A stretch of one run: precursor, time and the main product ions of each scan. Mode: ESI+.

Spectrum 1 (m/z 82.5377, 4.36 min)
big peaks (> 25 %): m/z 80.0349
mid-size peaks (5–25 %): m/z 80.0305

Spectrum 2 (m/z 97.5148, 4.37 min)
big peaks (> 25 %): m/z 86.0070
mid-size peaks (5–25 %): m/z 85.9462,88.9528,90.9486

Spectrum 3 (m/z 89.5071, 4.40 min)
big peaks (> 25 %): m/z 87.0046

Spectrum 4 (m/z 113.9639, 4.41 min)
big peaks (> 25 %): m/z 90.9482,113.9639
mid-size peaks (5–25 %): m/z 91.0016,96.0812,108.9584
small peaks (≤ 5 %): m/z 81.9964

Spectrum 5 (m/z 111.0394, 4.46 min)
big peaks (> 25 %): m/z 88.0048,97.0100
mid-size peaks (5–25 %): m/z 87.0047,93.0705
small peaks (≤ 5 %): m/z 83.0497

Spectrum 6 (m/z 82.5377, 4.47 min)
big peaks (> 25 %): m/z 80.0350

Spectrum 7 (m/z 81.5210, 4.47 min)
big peaks (> 25 %): m/z 81.0176,81.0705

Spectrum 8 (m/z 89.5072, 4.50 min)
big peaks (> 25 %): m/z 87.0046
small peaks (≤ 5 %): m/z 87.5059

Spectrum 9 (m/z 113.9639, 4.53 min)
big peaks (> 25 %): m/z 90.9482,113.9639
mid-size peaks (5–25 %): m/z 91.0016,96.0812,108.9586
small peaks (≤ 5 %): m/z 81.9964,91.0579,97.0653

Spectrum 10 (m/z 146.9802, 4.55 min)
big peaks (> 25 %): m/z 123.9645
mid-size peaks (5–25 %): m/z 84.0450,85.0483,105.9542,124.0151
small peaks (≤ 5 %): m/z 84.9603,146.9802

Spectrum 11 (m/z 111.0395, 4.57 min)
big peaks (> 25 %): m/z 88.0047,97.0099
mid-size peaks (5–25 %): m/z 87.0046,93.0703
small peaks (≤ 5 %): m/z 83.0498

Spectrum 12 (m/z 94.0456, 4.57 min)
big peaks (> 25 %): m/z 80.0352,82.0144
small peaks (≤ 5 %): m/z 80.9455,91.0014

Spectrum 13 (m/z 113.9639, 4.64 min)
big peaks (> 25 %): m/z 90.9481,113.9639
mid-size peaks (5–25 %): m/z 91.0014,96.0809,108.9587

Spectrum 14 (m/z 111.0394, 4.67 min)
big peaks (> 25 %): m/z 88.0047,97.0099
mid-size peaks (5–25 %): m/z 87.0045,93.0703
small peaks (≤ 5 %): m/z 83.0498

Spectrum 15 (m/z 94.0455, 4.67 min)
big peaks (> 25 %): m/z 80.0349,82.0143
small peaks (≤ 5 %): m/z 83.0150,94.0420

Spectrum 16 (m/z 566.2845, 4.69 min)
big peaks (> 25 %): m/z 120.0445
mid-size peaks (5–25 %): m/z 84.0449,186.0736,267.1198
small peaks (≤ 5 %): m/z 139.0384,146.0816,293.9890

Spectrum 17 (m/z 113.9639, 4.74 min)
big peaks (> 25 %): m/z 90.9481,113.9639
mid-size peaks (5–25 %): m/z 81.9963,91.0014,96.0810,108.9584

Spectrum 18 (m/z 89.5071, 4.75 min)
big peaks (> 25 %): m/z 87.0045

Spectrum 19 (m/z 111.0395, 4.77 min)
big peaks (> 25 %): m/z 88.0047
mid-size peaks (5–25 %): m/z 87.0047,93.0703,97.0098
small peaks (≤ 5 %): m/z 83.0499

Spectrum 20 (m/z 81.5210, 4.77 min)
big peaks (> 25 %): m/z 81.0175,81.0705
mid-size peaks (5–25 %): m/z 81.0455

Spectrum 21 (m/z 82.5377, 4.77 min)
big peaks (> 25 %): m/z 80.0350

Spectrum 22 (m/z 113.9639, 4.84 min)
big peaks (> 25 %): m/z 90.9482,113.9639
mid-size peaks (5–25 %): m/z 91.0016,96.0813,108.9585
small peaks (≤ 5 %): m/z 91.0577,97.0656

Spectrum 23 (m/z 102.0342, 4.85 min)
big peaks (> 25 %): m/z 88.0237
small peaks (≤ 5 %): m/z 91.0014,97.0284

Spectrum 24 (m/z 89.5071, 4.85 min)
big peaks (> 25 %): m/z 87.0046

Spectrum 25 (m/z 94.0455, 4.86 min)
big peaks (> 25 %): m/z 80.0349,82.0143
small peaks (≤ 5 %): m/z 83.0153,94.0417

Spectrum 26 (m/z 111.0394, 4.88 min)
big peaks (> 25 %): m/z 88.0047,97.0100
mid-size peaks (5–25 %): m/z 87.0046
small peaks (≤ 5 %): m/z 83.0497,93.0705

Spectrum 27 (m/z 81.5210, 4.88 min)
big peaks (> 25 %): m/z 81.0175,81.0703
mid-size peaks (5–25 %): m/z 81.0451

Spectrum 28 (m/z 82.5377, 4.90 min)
big peaks (> 25 %): m/z 80.0349
mid-size peaks (5–25 %): m/z 82.5378

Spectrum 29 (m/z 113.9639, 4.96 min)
big peaks (> 25 %): m/z 90.9482,113.9638
mid-size peaks (5–25 %): m/z 91.0014,96.0812,108.9585
small peaks (≤ 5 %): m/z 81.9965,91.0576,97.0654

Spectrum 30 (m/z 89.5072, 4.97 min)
big peaks (> 25 %): m/z 87.0046

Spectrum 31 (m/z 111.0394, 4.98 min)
big peaks (> 25 %): m/z 88.0047,97.0099
mid-size peaks (5–25 %): m/z 87.0045
small peaks (≤ 5 %): m/z 93.0703

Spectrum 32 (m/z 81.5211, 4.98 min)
big peaks (> 25 %): m/z 81.0177,81.0704
small peaks (≤ 5 %): m/z 80.1993

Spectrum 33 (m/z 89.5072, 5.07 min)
big peaks (> 25 %): m/z 87.0045

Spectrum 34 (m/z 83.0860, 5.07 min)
big peaks (> 25 %): m/z 83.0497,83.0609,83.0861
mid-size peaks (5–25 %): m/z 82.0142
small peaks (≤ 5 %): m/z 81.9124,83.0154

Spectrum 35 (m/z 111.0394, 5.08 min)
big peaks (> 25 %): m/z 88.0047,97.0100
mid-size peaks (5–25 %): m/z 87.0048
small peaks (≤ 5 %): m/z 91.0548,93.0703

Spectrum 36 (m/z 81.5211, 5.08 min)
big peaks (> 25 %): m/z 81.0175,81.0705
mid-size peaks (5–25 %): m/z 81.0451

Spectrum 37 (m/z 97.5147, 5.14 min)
big peaks (> 25 %): m/z 86.0070
mid-size peaks (5–25 %): m/z 90.9480

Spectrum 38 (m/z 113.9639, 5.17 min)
big peaks (> 25 %): m/z 90.9481,113.9638
mid-size peaks (5–25 %): m/z 91.0013,96.0811,108.9588
small peaks (≤ 5 %): m/z 81.9963,91.0578,97.0652

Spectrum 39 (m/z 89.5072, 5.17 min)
big peaks (> 25 %): m/z 87.0045

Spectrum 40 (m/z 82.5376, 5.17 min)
big peaks (> 25 %): m/z 80.0349,80.0582

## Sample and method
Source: Streptomyces albus
Instrument: Q Exactive
Preparation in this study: Grown on ISP2 agar 6 days; extracted with butanol or methanol; Q Exactive LC-MS/MS.
Time: 6 days
Strain: J1074
Medium: ISP2 agar
Data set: Streptomyces albus J1074
Accession: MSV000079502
